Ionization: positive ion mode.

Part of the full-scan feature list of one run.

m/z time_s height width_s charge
828.591 156 3.4e4 2 -
710.509 156 2.9e4 2 -
709.649 156 2.7e4 2 1
621.578 156 2.6e4 2 -
621.200 156 2.2e4 2 2
827.755 156 2.1e4 2 -
993.505 156 1.9e4 2 -
828.756 156 1.9e4 2 -
993.702 156 1.7e4 2 -
993.303 156 1.5e4 2 1
993.905 156 1.4e4 2 -
770.732 156 1.4e4 3 -
660.918 156 1.3e4 2 -
715.360 156 1.3e4 2 -
660.777 156 1.2e4 2 -
449.744 156 1.2e4 2 2
456.234 156 9.7e3 2 -
715.641 156 9.5e3 2 -
661.062 156 9.3e3 2 -
621.069 156 9.1e3 2 -
715.214 156 8.8e3 2 -
994.100 156 7.6e3 3 -
771.069 156 7.5e3 2 -
452.729 156 7.5e3 3 1
679.212 156 6.1e3 2 -
792.077 156 5.8e3 2 -
652.805 157 2.7e4 2 2
834.244 157 1.3e4 2 3
245.093 157 9.4e3 3 -
263.101 157 6.8e3 2 -
715.788 157 6.2e3 2 -
207.148 157 5.6e3 2 -
301.048 157 5.4e3 1 -
448.522 157 5.3e3 2 3
774.395 157 1.2e4 2 1
406.676 157 8.9e3 2 -
399.526 157 6.4e3 2 -
236.999 157 5.9e3 7 -
387.703 157 5.8e3 1 -
403.898 157 9.1e3 2 -
397.890 157 7.1e3 2 3
574.290 157 6.3e3 2 -
224.501 157 5.2e3 2 -
575.340 158 4.1e4 2 2
608.310 158 1.9e4 2 2
586.328 158 1.5e4 2 2
442.594 158 1.4e4 2 -
597.324 158 9.5e3 2 2
338.159 158 9.2e3 2 -
574.495 158 9.0e3 2 -
574.693 158 8.4e3 1 -
403.890 158 7.3e3 2 -
273.955 158 6.6e3 8 -
476.269 158 1.4e4 2 2
456.846 158 1.0e4 2 -
481.594 158 6.8e3 2 -
513.247 158 6.6e3 3 -
457.047 158 6.2e3 2 -
500.598 158 2.4e4 2 3
185.023 158 5.5e3 28 -
363.209 159 4.2e4 3 2
483.936 159 4.1e4 2 3
363.459 159 3.5e4 2 -
246.170 159 3.0e4 2 -
736.390 159 1.4e4 2 2
758.369 159 8.9e3 3 2
477.252 159 8.8e3 2 2
755.363 159 8.6e3 2 2
744.371 159 8.0e3 2 2
747.375 159 7.6e3 2 2
232.927 159 6.3e3 4 -
414.194 159 5.9e3 2 -
494.775 159 9.2e3 2 -
390.806 159 7.8e3 2 -
390.605 159 6.5e3 2 -
177.955 159 6.4e3 6 -
332.216 159 2.1e4 2 1
201.123 159 1.4e4 2 -
173.128 159 7.1e3 2 -
399.861 159 6.9e3 2 -
433.224 159 6.5e3 2 2
313.646 159 5.6e3 2 2
594.109 160 2.5e4 2 -
593.710 160 1.7e4 2 1
599.287 160 8.7e3 2 2
494.925 160 7.6e3 2 3
741.883 160 7.3e3 2 2
594.510 160 7.0e3 2 -
325.205 160 7.0e3 2 3
487.302 160 5.8e3 2 -
388.253 160 3.2e4 2 -
593.911 160 2.9e4 2 -
305.165 160 2.5e4 2 -
371.225 160 1.8e4 2 -
594.310 160 1.7e4 3 -
742.130 160 1.1e4 2 -
359.492 160 1.0e4 2 -
495.093 160 9.9e3 2 3
409.202 160 9.0e3 2 -
609.322 160 7.5e3 2 -
